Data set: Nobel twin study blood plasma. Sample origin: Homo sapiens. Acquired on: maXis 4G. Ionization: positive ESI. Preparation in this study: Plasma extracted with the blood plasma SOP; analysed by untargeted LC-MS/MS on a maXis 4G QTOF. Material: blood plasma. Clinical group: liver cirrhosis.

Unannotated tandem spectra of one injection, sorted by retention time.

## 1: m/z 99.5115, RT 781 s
> 78.9982 (28)
> 88.0031 (46)
> 89.0030 (28)
> 93.9989 (13)
> 97.0080 (100)
> 97.0815 (9)

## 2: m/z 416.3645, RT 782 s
> 80.9426 (3)
> 83.0498 (3)
> 98.0005 (4)
> 119.0849 (6)
> 121.9509 (3)
> 122.0727 (3)
> 123.0784 (9)
> 130.0514 (4)
> 146.1033 (4)
> 150.0707 (15)
> 151.0749 (53)
> 152.0774 (19)
> 155.0113 (3)
> 163.0718 (9)
> 166.9627 (3)
> 167.0374 (3)
> 167.0790 (3)
> 171.0618 (3)
> 177.0918 (11)
> 184.0675 (6)
> 191.1084 (22)
> 192.1086 (3)
> 201.0067 (3)
> 203.0109 (4)
> 204.0222 (3)
> 205.1200 (7)
> 223.1481 (3)
> 249.0857 (4)
> 260.9849 (3)
> 276.0557 (4)
> 374.3219 (3)
> 394.8828 (3)
> 395.1145 (4)
> 399.7945 (5)
> 405.2486 (3)
> 416.3682 (100)

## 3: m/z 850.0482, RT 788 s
> 125.0021 (3)
> 184.0730 (78)
> 185.0744 (6)
> 227.9245 (4)
> 245.9324 (4)
> 246.9187 (3)
> 675.9832 (5)
> 808.0018 (100)
> 809.0079 (15)
> 810.0094 (4)
> 834.5977 (13)
> 835.6004 (7)
> 836.6019 (5)
> 847.6620 (4)
> 850.0467 (19)

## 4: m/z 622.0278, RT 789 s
> 105.0571 (3)
> 137.0556 (4)
> 158.9729 (4)
> 167.9337 (3)
> 175.1436 (6)
> 190.9042 (4)
> 204.9802 (5)
> 206.9668 (5)
> 228.9117 (4)
> 229.9256 (6)
> 232.9171 (7)
> 245.9338 (5)
> 251.0329 (5)
> 254.9293 (3)
> 264.2605 (3)
> 266.9254 (7)
> 267.9434 (10)
> 271.9911 (4)
> 274.9292 (4)
> 285.9670 (5)
> 287.9473 (5)
> 291.9400 (3)
> 332.9310 (6)
> 374.9696 (4)
> 411.9842 (6)
> 417.7938 (4)
> 435.1525 (4)
> 477.9941 (6)
> 540.0066 (7)
> 547.5584 (4)
> 548.1636 (4)
> 561.5094 (4)
> 604.6105 (4)
> 619.3539 (3)
> 620.5142 (5)
> 622.0298 (100)

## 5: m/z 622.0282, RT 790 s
> 123.9922 (4)
> 164.9629 (3)
> 165.0952 (3)
> 173.0893 (3)
> 186.9619 (4)
> 204.9748 (3)
> 218.0583 (3)
> 222.9659 (4)
> 225.9334 (6)
> 225.9591 (3)
> 229.9208 (5)
> 243.2247 (4)
> 245.9337 (4)
> 267.9413 (4)
> 269.9370 (10)
> 274.9282 (5)
> 287.9448 (3)
> 289.9352 (3)
> 290.9286 (5)
> 293.9873 (3)
> 297.1232 (3)
> 309.9457 (3)
> 316.9517 (3)
> 393.9642 (4)
> 413.9888 (3)
> 415.9747 (3)
> 455.9862 (4)
> 476.0020 (4)
> 540.0030 (11)
> 558.0109 (6)
> 589.3344 (3)
> 604.5953 (3)
> 618.5609 (3)
> 619.3568 (3)
> 620.4692 (4)
> 622.0284 (100)

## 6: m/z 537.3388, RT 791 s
> 95.0862 (6)
> 103.0358 (4)
> 109.0970 (3)
> 116.9487 (3)
> 123.0405 (4)
> 142.0613 (4)
> 162.8768 (3)
> 173.1282 (3)
> 175.1451 (3)
> 188.0709 (4)
> 254.2459 (4)
> 256.2646 (3)
> 262.2510 (4)
> 263.1236 (4)
> 281.2881 (5)
> 285.0303 (4)
> 319.8000 (4)
> 369.3528 (4)
> 408.7690 (3)
> 419.2742 (4)
> 425.2173 (4)
> 438.2616 (4)
> 443.7370 (4)
> 489.1478 (3)
> 489.8020 (13)
> 490.7984 (6)
> 491.4321 (4)
> 507.8236 (5)
> 519.2310 (4)
> 523.4058 (3)
> 524.8016 (4)
> 534.3954 (4)
> 535.3212 (6)
> 535.3794 (3)
> 535.5172 (3)
> 537.3415 (100)

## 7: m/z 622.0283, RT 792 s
> 129.9385 (3)
> 167.1143 (4)
> 170.0400 (3)
> 179.0187 (4)
> 184.0709 (4)
> 186.9727 (3)
> 187.9879 (3)
> 204.9793 (5)
> 226.9505 (3)
> 227.9317 (3)
> 248.9106 (6)
> 253.9869 (3)
> 254.9334 (5)
> 259.1160 (3)
> 264.2619 (5)
> 270.9238 (3)
> 281.1353 (3)
> 286.9484 (3)
> 289.9419 (4)
> 310.9355 (4)
> 312.9330 (3)
> 331.9410 (3)
> 346.2282 (3)
> 351.2460 (4)
> 457.0081 (3)
> 475.9951 (4)
> 477.9902 (5)
> 493.2471 (4)
> 540.0209 (3)
> 541.0019 (3)
> 558.0140 (8)
> 604.6714 (5)
> 618.8491 (3)
> 619.4469 (8)
> 619.5007 (3)
> 622.0259 (100)

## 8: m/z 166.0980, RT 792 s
> 84.0422 (8)
> 118.9695 (8)
> 120.0781 (12)
> 124.0648 (8)
> 124.0885 (18)
> 125.0339 (13)
> 125.0856 (17)
> 136.0944 (10)
> 136.8463 (12)
> 138.0543 (12)
> 149.0223 (6)
> 149.0690 (14)
> 166.0986 (100)

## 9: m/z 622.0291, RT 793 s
> 86.0958 (5)
> 123.0400 (5)
> 151.9371 (5)
> 153.0240 (5)
> 161.0753 (5)
> 167.9416 (6)
> 175.1461 (6)
> 184.0716 (5)
> 188.9576 (5)
> 199.0241 (5)
> 199.0865 (5)
> 209.0462 (7)
> 220.0663 (5)
> 227.9248 (11)
> 240.9454 (5)
> 245.9341 (6)
> 247.9360 (7)
> 267.9338 (5)
> 274.9351 (13)
> 295.1457 (5)
> 320.2343 (5)
> 331.9514 (7)
> 335.3022 (5)
> 353.9535 (6)
> 370.1132 (5)
> 393.9711 (5)
> 411.9958 (5)
> 416.0396 (5)
> 437.1736 (5)
> 476.0021 (6)
> 519.9827 (5)
> 539.3164 (5)
> 540.0106 (9)
> 604.6031 (5)
> 619.4073 (8)
> 622.0323 (100)

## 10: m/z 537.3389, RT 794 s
> 124.0613 (3)
> 129.9953 (4)
> 132.1163 (3)
> 154.9982 (3)
> 179.1062 (3)
> 197.0863 (4)
> 197.2162 (3)
> 214.8914 (3)
> 222.0117 (4)
> 235.2426 (5)
> 251.1044 (3)
> 256.2553 (3)
> 259.1126 (4)
> 273.8067 (4)
> 275.1114 (3)
> 276.7986 (4)
> 277.1348 (3)
> 281.2931 (8)
> 282.2786 (12)
> 283.0095 (3)
> 283.2654 (5)
> 285.0411 (3)
> 295.1535 (3)
> 301.0581 (5)
> 334.7974 (3)
> 345.0167 (3)
> 346.1668 (3)
> 381.8042 (3)
> 384.1457 (3)
> 408.8067 (3)
> 478.1403 (3)
> 479.4981 (3)
> 489.8115 (4)
> 534.4917 (4)
> 535.3235 (7)
> 537.3425 (100)

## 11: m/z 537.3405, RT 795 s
> 143.8574 (4)
> 185.1447 (6)
> 188.9852 (4)
> 199.0956 (7)
> 237.1097 (8)
> 243.0631 (4)
> 244.8154 (4)
> 255.1173 (4)
> 273.1133 (5)
> 281.1363 (4)
> 282.2765 (9)
> 283.2571 (4)
> 283.2771 (5)
> 285.0052 (4)
> 299.3123 (6)
> 304.7890 (4)
> 310.1996 (4)
> 315.9804 (4)
> 335.1577 (4)
> 336.8019 (5)
> 349.1837 (6)
> 371.1071 (4)
> 390.3493 (4)
> 405.1918 (4)
> 408.7976 (5)
> 449.6735 (7)
> 481.2655 (4)
> 482.0614 (5)
> 489.8014 (12)
> 495.3616 (4)
> 506.3643 (4)
> 507.8208 (5)
> 535.1473 (4)
> 535.2643 (6)
> 535.3873 (7)
> 537.3384 (100)

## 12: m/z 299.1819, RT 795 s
> 77.0033 (6)
> 80.9471 (7)
> 124.0861 (5)
> 151.1081 (6)
> 158.9584 (3)
> 189.9777 (6)
> 199.0885 (6)
> 217.1098 (5)
> 229.0981 (6)
> 231.0826 (6)
> 233.8946 (6)
> 240.0723 (4)
> 240.1110 (4)
> 240.2012 (6)
> 249.8548 (4)
> 251.9101 (4)
> 256.2538 (5)
> 257.9216 (6)
> 260.1824 (5)
> 263.2372 (6)
> 280.0585 (7)
> 282.2885 (5)
> 299.1860 (100)

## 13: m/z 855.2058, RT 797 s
> 167.0547 (7)
> 184.0711 (42)
> 207.0300 (8)
> 223.0597 (8)
> 225.0493 (9)
> 266.9960 (5)
> 268.9776 (5)
> 281.0520 (9)
> 285.0100 (14)
> 286.0137 (6)
> 287.0034 (7)
> 297.0817 (6)
> 299.0650 (10)
> 305.9834 (11)
> 306.9825 (7)
> 341.0110 (6)
> 342.0341 (5)
> 343.0089 (7)
> 355.0707 (19)
> 356.0641 (17)
> 357.0723 (14)
> 359.0244 (6)
> 371.1036 (30)
> 372.1013 (15)
> 373.0892 (11)
> 374.1039 (6)
> 430.0874 (7)
> 445.1234 (6)
> 446.1325 (5)
> 447.1206 (11)
> 851.5037 (9)
> 851.5961 (5)
> 852.5196 (6)
> 852.6790 (6)
> 853.5156 (6)
> 855.2086 (100)

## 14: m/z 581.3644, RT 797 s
> 80.9484 (8)
> 97.0629 (4)
> 101.0692 (6)
> 109.0535 (4)
> 115.9617 (5)
> 142.0581 (5)
> 149.1142 (7)
> 155.0655 (6)
> 167.0556 (5)
> 179.1857 (4)
> 199.0878 (4)
> 228.9518 (5)
> 245.1408 (6)
> 246.1057 (4)
> 259.1113 (4)
> 277.1549 (5)
> 279.1459 (4)
> 290.8796 (5)
> 298.3389 (4)
> 335.2568 (4)
> 352.9579 (6)
> 415.1352 (6)
> 449.2073 (4)
> 479.2172 (4)
> 481.2877 (4)
> 491.8195 (6)
> 509.2636 (6)
> 527.4895 (6)
> 533.3393 (6)
> 534.4919 (5)
> 544.9911 (4)
> 564.4543 (5)
> 578.3287 (4)
> 579.3243 (4)
> 579.5192 (5)
> 581.3685 (100)

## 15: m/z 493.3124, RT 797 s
> 99.0792 (3)
> 129.0871 (3)
> 130.0966 (5)
> 144.0072 (5)
> 157.9997 (5)
> 181.0769 (4)
> 184.0746 (4)
> 185.0117 (4)
> 187.0314 (4)
> 195.0967 (6)
> 200.0949 (2)
> 215.0275 (3)
> 223.0634 (2)
> 225.9744 (4)
> 235.0597 (2)
> 237.8892 (2)
> 238.8989 (3)
> 265.0999 (4)
> 323.0590 (5)
> 331.1747 (3)
> 336.7976 (3)
> 351.1809 (3)
> 405.1888 (3)
> 408.7584 (2)
> 421.2033 (3)
> 426.8107 (7)
> 434.2686 (5)
> 451.3152 (4)
> 454.3646 (3)
> 472.4584 (3)
> 475.4294 (4)
> 489.8083 (5)
> 490.2839 (4)
> 491.2624 (3)
> 491.2936 (4)
> 493.3137 (100)

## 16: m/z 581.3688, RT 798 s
> 80.9467 (8)
> 95.0465 (4)
> 147.1126 (3)
> 149.0956 (3)
> 166.0933 (3)
> 171.0628 (3)
> 184.0755 (3)
> 185.1492 (3)
> 196.0659 (6)
> 209.1115 (3)
> 227.0916 (3)
> 243.1227 (4)
> 249.1820 (4)
> 265.0994 (3)
> 282.2857 (3)
> 283.2597 (4)
> 299.1400 (6)
> 330.8379 (4)
> 343.8453 (5)
> 347.1597 (3)
> 353.3260 (4)
> 359.1813 (3)
> 383.2100 (3)
> 429.2880 (3)
> 433.3605 (3)
> 479.3378 (3)
> 510.2800 (3)
> 535.2330 (4)
> 565.4882 (3)
> 578.4868 (3)
> 579.2806 (4)
> 579.3917 (3)
> 579.4277 (3)
> 579.5602 (3)
> 579.6699 (4)
> 581.3657 (100)

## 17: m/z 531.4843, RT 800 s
> 81.0731 (6)
> 119.9546 (5)
> 124.1211 (4)
> 133.8574 (5)
> 143.0786 (4)
> 148.9315 (6)
> 148.9694 (4)
> 169.0816 (6)
> 178.8920 (5)
> 182.0266 (5)
> 206.8932 (10)
> 223.2055 (4)
> 251.2100 (4)
> 268.0796 (4)
> 271.2391 (6)
> 287.2036 (7)
> 309.1601 (6)
> 337.2367 (6)
> 342.7752 (5)
> 343.8332 (4)
> 370.1696 (4)
> 401.2735 (8)
> 403.0981 (4)
> 403.2289 (4)
> 419.6600 (6)
> 423.8002 (5)
> 444.2288 (7)
> 469.3776 (5)
> 473.7195 (6)
> 486.3906 (4)
> 489.7966 (13)
> 507.8033 (7)
> 511.9303 (4)
> 517.4597 (4)
> 529.4530 (6)
> 531.4875 (100)

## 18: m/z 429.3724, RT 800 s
> 80.9484 (3)
> 81.0706 (3)
> 82.9449 (3)
> 107.0527 (3)
> 120.0855 (3)
> 129.0682 (3)
> 131.0832 (3)
> 138.0991 (3)
> 148.0837 (3)
> 149.0948 (4)
> 160.0438 (3)
> 161.0942 (5)
> 163.1104 (11)
> 165.0911 (51)
> 166.0921 (9)
> 177.0905 (7)
> 184.0746 (3)
> 189.1354 (4)
> 191.1063 (9)
> 192.1118 (2)
> 200.1166 (4)
> 201.1294 (2)
> 204.1063 (2)
> 205.1194 (12)
> 219.1411 (6)
> 220.1484 (3)
> 223.0889 (3)
> 238.0755 (3)
> 249.0997 (3)
> 252.1272 (3)
> 283.1220 (3)
> 289.2128 (4)
> 303.2309 (5)
> 384.3702 (3)
> 411.3784 (2)
> 429.3755 (100)

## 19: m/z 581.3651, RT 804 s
> 95.0857 (4)
> 124.0854 (8)
> 135.0820 (3)
> 139.9738 (3)
> 155.0814 (4)
> 174.1346 (5)
> 188.0618 (4)
> 194.1974 (3)
> 200.0324 (5)
> 200.1717 (3)
> 243.1158 (5)
> 266.2808 (3)
> 267.1251 (5)
> 274.0878 (5)
> 310.3095 (6)
> 319.0996 (4)
> 331.1689 (4)
> 335.3357 (3)
> 364.1729 (3)
> 365.0046 (3)
> 367.0405 (3)
> 375.1937 (4)
> 377.0693 (4)
> 452.3572 (19)
> 453.3633 (12)
> 481.5141 (4)
> 503.4943 (4)
> 509.2702 (4)
> 513.0878 (4)
> 517.7381 (4)
> 521.5092 (4)
> 537.3679 (4)
> 559.0197 (3)
> 579.3470 (7)
> 579.4379 (4)
> 581.3667 (100)

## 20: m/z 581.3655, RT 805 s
> 82.9451 (3)
> 119.9553 (3)
> 123.1168 (5)
> 141.0533 (3)
> 151.1432 (3)
> 158.9694 (4)
> 168.0672 (4)
> 180.9872 (4)
> 190.9704 (4)
> 213.1192 (3)
> 236.2392 (4)
> 264.2678 (5)
> 279.2585 (4)
> 281.2198 (4)
> 291.1529 (3)
> 293.1685 (4)
> 308.2902 (3)
> 317.2277 (3)
> 375.1917 (4)
> 382.0489 (3)
> 412.1979 (4)
> 425.1815 (5)
> 427.0686 (4)
> 452.3643 (13)
> 453.3672 (3)
> 470.3729 (3)
> 493.2126 (4)
> 500.0317 (3)
> 508.4613 (4)
> 509.2618 (6)
> 521.5085 (3)
> 546.5172 (3)
> 578.4074 (4)
> 579.3565 (3)
> 579.6583 (4)
> 581.3661 (100)

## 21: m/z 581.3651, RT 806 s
> 97.1059 (5)
> 109.1008 (11)
> 123.1171 (4)
> 156.0742 (4)
> 158.9871 (4)
> 164.1232 (5)
> 165.0567 (7)
> 179.0723 (5)
> 184.1187 (4)
> 189.0168 (5)
> 195.0927 (5)
> 198.1278 (4)
> 208.8920 (5)
> 211.0506 (4)
> 237.1028 (4)
> 243.1219 (4)
> 247.9772 (7)
> 257.1021 (5)
> 264.2654 (4)
> 280.2723 (4)
> 297.2861 (4)
> 299.1549 (5)
> 331.1793 (4)
> 345.0998 (4)
> 357.1661 (4)
> 370.2063 (4)
> 421.1618 (4)
> 467.0552 (6)
> 469.2469 (3)
> 526.4676 (7)
> 545.9511 (5)
> 556.4985 (4)
> 578.6312 (4)
> 579.3543 (4)
> 579.5593 (4)
> 581.3647 (100)

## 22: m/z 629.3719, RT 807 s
> 75.0248 (4)
> 139.0894 (4)
> 148.0865 (3)
> 178.0981 (5)
> 207.9414 (3)
> 208.0377 (3)
> 209.0159 (3)
> 258.1432 (4)
> 264.2682 (6)
> 265.2705 (3)
> 274.1503 (4)
> 297.0785 (4)
> 321.2445 (3)
> 348.7906 (4)
> 353.2719 (3)
> 429.0959 (3)
> 443.4965 (4)
> 451.2066 (3)
> 453.3319 (3)
> 461.3523 (4)
> 466.0387 (3)
> 469.1701 (3)
> 470.3569 (3)
> 535.7852 (3)
> 536.2806 (3)
> 539.3053 (3)
> 540.7847 (4)
> 553.2983 (3)
> 580.9796 (5)
> 586.5289 (3)
> 624.5044 (5)
> 626.3195 (3)
> 626.3970 (15)
> 626.4964 (3)
> 627.4329 (7)
> 629.3733 (100)

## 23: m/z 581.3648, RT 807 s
> 80.9486 (12)
> 85.0273 (10)
> 119.0817 (6)
> 125.0944 (6)
> 127.0799 (6)
> 149.1378 (5)
> 155.0738 (10)
> 163.1460 (11)
> 171.0633 (7)
> 177.9181 (8)
> 185.0690 (7)
> 191.1829 (7)
> 197.1083 (6)
> 232.0804 (8)
> 292.8275 (8)
> 293.0978 (6)
> 293.1331 (8)
> 295.2770 (7)
> 298.3581 (8)
> 299.1420 (8)
> 301.9070 (5)
> 321.0904 (5)
> 337.1253 (6)
> 344.2268 (6)
> 352.3637 (7)
> 403.2050 (6)
> 421.9581 (7)
> 450.2120 (7)
> 452.8390 (6)
> 469.2788 (8)
> 485.4180 (5)
> 493.2295 (10)
> 506.3648 (6)
> 509.2603 (6)
> 565.5153 (5)
> 581.3643 (100)

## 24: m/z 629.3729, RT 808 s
> 109.1003 (12)
> 121.0323 (8)
> 136.0482 (9)
> 161.1345 (12)
> 190.1357 (9)
> 197.0805 (9)
> 203.0523 (9)
> 223.9978 (8)
> 225.0630 (9)
> 228.1274 (8)
> 264.2646 (10)
> 265.1236 (10)
> 290.9685 (10)
> 308.8433 (10)
> 312.1319 (9)
> 329.0864 (11)
> 341.1046 (9)
> 355.0927 (8)
> 355.1379 (9)
> 359.1959 (7)
> 360.2145 (8)
> 367.1644 (8)
> 371.0919 (9)
> 406.3296 (10)
> 425.3324 (7)
> 445.2133 (9)
> 479.2586 (9)
> 515.0004 (9)
> 523.9362 (9)
> 579.9583 (10)
> 585.5236 (17)
> 600.5484 (8)
> 625.3840 (15)
> 626.3993 (27)
> 627.4176 (9)
> 629.3766 (100)

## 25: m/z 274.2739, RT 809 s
> 82.9408 (5)
> 88.0762 (11)
> 100.0391 (7)
> 130.0451 (3)
> 132.9777 (3)
> 136.9650 (4)
> 148.0844 (3)
> 193.1003 (5)
> 215.9984 (5)
> 254.2425 (9)
> 256.9709 (5)
> 267.0979 (4)
> 274.2706 (100)

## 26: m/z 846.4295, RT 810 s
> 86.0777 (15)
> 86.0964 (12)
> 116.0693 (11)
> 117.0901 (10)
> 122.1044 (11)
> 144.9352 (11)
> 146.9779 (12)
> 184.0720 (100)
> 184.9263 (10)
> 216.0150 (12)
> 227.9079 (21)
> 246.9166 (14)
> 247.9369 (19)
> 248.9144 (20)
> 283.9554 (11)
> 324.9285 (12)
> 355.0721 (13)
> 355.1248 (12)
> 371.1039 (31)
> 405.2093 (11)
> 464.2997 (12)
> 474.2323 (11)
> 502.3421 (10)
> 530.1395 (16)
> 644.1539 (11)
> 675.9766 (19)
> 726.5933 (11)
> 753.3959 (12)
> 794.5134 (17)
> 808.0031 (82)
> 828.3587 (17)
> 828.4280 (30)
> 829.4274 (48)
> 842.6038 (24)
> 843.5464 (13)
> 844.6196 (17)

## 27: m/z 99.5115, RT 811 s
> 76.9303 (29)
> 79.0000 (25)
> 83.9956 (40)
> 88.0039 (100)
> 97.0085 (76)

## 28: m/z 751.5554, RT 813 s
> 121.0986 (3)
> 124.9993 (11)
> 161.1331 (3)
> 184.0728 (100)
> 361.2751 (24)
> 362.2751 (4)
> 390.2783 (13)
> 568.4987 (3)
> 609.5242 (12)
> 610.5302 (7)
> 747.5284 (4)
> 748.5289 (9)

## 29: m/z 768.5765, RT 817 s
> 125.0004 (4)
> 184.0726 (100)
> 625.5144 (3)
> 626.5247 (4)
> 765.5290 (4)
> 768.5825 (17)

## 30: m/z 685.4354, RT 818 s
> 101.0693 (1)
> 102.0729 (1)
> 123.0400 (1)
> 161.1287 (1)
> 162.9496 (1)
> 171.0087 (1)
> 175.0443 (1)
> 184.0741 (2)
> 193.1433 (1)
> 222.1209 (1)
> 238.0757 (1)
> 282.2772 (1)
> 297.1887 (1)
> 317.2038 (1)
> 328.0774 (1)
> 348.0541 (1)
> 351.2416 (1)
> 359.0160 (1)
> 366.3683 (3)
> 367.3339 (2)
> 369.3581 (1)
> 371.3618 (1)
> 372.1598 (1)
> 384.3139 (1)
> 397.1765 (1)
> 439.1928 (1)
> 492.3847 (1)
> 497.2621 (1)
> 524.2922 (1)
> 586.4368 (1)
> 639.9551 (1)
> 641.5887 (1)
> 642.9973 (1)
> 669.5435 (1)
> 683.5826 (1)
> 685.4366 (100)

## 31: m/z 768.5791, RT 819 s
> 101.0696 (6)
> 120.9663 (3)
> 125.0012 (6)
> 164.0081 (4)
> 184.0729 (100)
> 625.5197 (3)
> 765.5351 (4)
> 768.5733 (14)

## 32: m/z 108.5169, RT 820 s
> 83.9969 (100)
> 100.0104 (93)
> 108.5206 (57)

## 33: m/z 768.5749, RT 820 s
> 120.9651 (5)
> 164.0091 (4)
> 184.0729 (100)
> 185.0764 (7)
> 625.5237 (5)
> 765.5299 (5)
> 766.5639 (4)
> 768.5840 (12)

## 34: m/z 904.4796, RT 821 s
> 86.0946 (15)
> 124.0816 (9)
> 124.9368 (9)
> 137.1332 (9)
> 146.9808 (14)
> 184.0746 (31)
> 199.8754 (9)
> 204.8907 (10)
> 206.1424 (9)
> 249.1756 (10)
> 267.0820 (9)
> 289.9838 (17)
> 303.0055 (15)
> 305.6992 (11)
> 305.9794 (84)
> 306.9926 (14)
> 307.9876 (16)
> 374.0456 (9)
> 470.2663 (8)
> 485.3285 (11)
> 491.3853 (9)
> 554.3398 (8)
> 568.4824 (8)
> 570.3770 (8)
> 635.4819 (11)
> 737.4534 (9)
> 738.5148 (11)
> 739.4933 (10)
> 768.4879 (18)
> 784.5818 (12)
> 790.5958 (15)
> 900.6765 (12)
> 902.4679 (25)
> 902.5646 (9)
> 902.6412 (9)
> 904.4841 (100)

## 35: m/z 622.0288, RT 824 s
> 97.0536 (4)
> 101.0695 (4)
> 126.9692 (6)
> 184.0581 (5)
> 190.9021 (8)
> 204.0238 (4)
> 211.9327 (4)
> 224.9779 (4)
> 227.9248 (7)
> 228.9130 (6)
> 236.2398 (27)
> 254.9249 (4)
> 264.2693 (14)
> 267.9447 (4)
> 288.9303 (4)
> 289.9425 (5)
> 295.8954 (4)
> 308.9940 (4)
> 310.9278 (5)
> 315.1037 (4)
> 332.9490 (5)
> 347.9522 (5)
> 370.3518 (4)
> 393.9709 (6)
> 413.9750 (5)
> 424.9342 (4)
> 452.2888 (6)
> 540.0068 (12)
> 558.0062 (5)
> 587.6169 (4)
> 602.5878 (9)
> 604.6141 (18)
> 605.6031 (6)
> 619.3539 (4)
> 619.4840 (4)
> 622.0320 (100)

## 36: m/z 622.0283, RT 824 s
> 123.1161 (8)
> 141.0837 (8)
> 172.9824 (11)
> 173.9899 (8)
> 208.9249 (6)
> 219.1746 (15)
> 227.9214 (8)
> 228.9070 (8)
> 236.2331 (14)
> 237.2466 (9)
> 243.9449 (8)
> 245.9362 (9)
> 250.2593 (9)
> 254.2511 (6)
> 264.2669 (8)
> 290.9306 (11)
> 330.9608 (7)
> 347.2882 (7)
> 351.9536 (7)
> 354.3861 (7)
> 370.1191 (7)
> 379.2513 (7)
> 475.9948 (10)
> 521.2358 (7)
> 540.0056 (16)
> 558.0189 (14)
> 562.3557 (7)
> 583.4866 (8)
> 604.5959 (13)
> 606.0278 (10)
> 606.4036 (9)
> 615.0344 (7)
> 619.3400 (9)
> 619.4426 (10)
> 620.4417 (8)
> 622.0312 (100)

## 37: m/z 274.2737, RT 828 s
> 88.0782 (16)
> 135.9275 (5)
> 161.1035 (5)
> 173.0718 (6)
> 173.9869 (3)
> 206.1316 (4)
> 213.1494 (6)
> 215.0747 (5)
> 216.0008 (11)
> 216.0809 (7)
> 220.0864 (5)
> 232.1425 (4)
> 245.1108 (4)
> 251.8698 (6)
> 255.2590 (6)
> 256.2680 (14)
> 259.1273 (4)
> 261.8446 (4)
> 272.1380 (4)
> 274.2762 (100)

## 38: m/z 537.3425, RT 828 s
> 84.0386 (7)
> 97.1021 (6)
> 113.8600 (6)
> 171.0746 (5)
> 176.0279 (6)
> 208.9135 (5)
> 224.8706 (6)
> 239.0105 (6)
> 251.1277 (8)
> 255.1179 (6)
> 262.1424 (6)
> 272.8397 (6)
> 275.1252 (6)
> 282.2794 (25)
> 283.8170 (7)
> 284.0311 (6)
> 284.8073 (8)
> 305.7892 (7)
> 318.7958 (9)
> 330.8193 (9)
> 331.1644 (6)
> 351.1793 (8)
> 363.7878 (5)
> 365.1762 (7)
> 413.2657 (8)
> 424.9145 (6)
> 456.9784 (6)
> 461.9382 (7)
> 465.2518 (6)
> 489.8021 (20)
> 492.8089 (6)
> 507.8139 (9)
> 534.4742 (6)
> 535.2131 (6)
> 535.2363 (7)
> 537.3412 (100)

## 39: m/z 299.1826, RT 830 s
> 90.9773 (12)
> 101.0565 (6)
> 119.9594 (9)
> 125.1269 (11)
> 158.9629 (9)
> 166.1287 (8)
> 173.0984 (7)
> 180.0448 (2)
> 184.8538 (7)
> 190.9019 (9)
> 230.2495 (7)
> 241.1109 (13)
> 242.0997 (9)
> 243.0850 (7)
> 244.1792 (8)
> 283.2128 (5)
> 286.9826 (10)
> 297.1339 (9)
> 299.1862 (100)

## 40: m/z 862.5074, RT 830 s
> 86.0968 (12)
> 114.0869 (12)
> 133.0936 (13)
> 146.9810 (100)
> 163.0739 (10)
> 163.1464 (15)
> 175.1454 (12)
> 184.0728 (75)
> 197.0804 (11)
> 210.9392 (12)
> 353.0306 (10)
> 354.1594 (11)
> 577.3615 (12)
> 599.5016 (28)
> 600.5001 (19)
> 601.5243 (20)
> 603.4944 (18)
> 621.4835 (76)
> 622.4937 (31)
> 655.5446 (13)
> 677.5692 (12)
> 687.4473 (14)
> 701.3347 (12)
> 725.5620 (20)
> 745.4757 (23)
> 746.4773 (22)
> 750.6064 (10)
> 794.4985 (16)
> 804.5478 (51)
> 805.5630 (19)
> 812.5221 (11)
> 829.5540 (11)
> 846.6060 (12)
> 860.5037 (33)
> 860.5964 (11)
> 862.5140 (79)
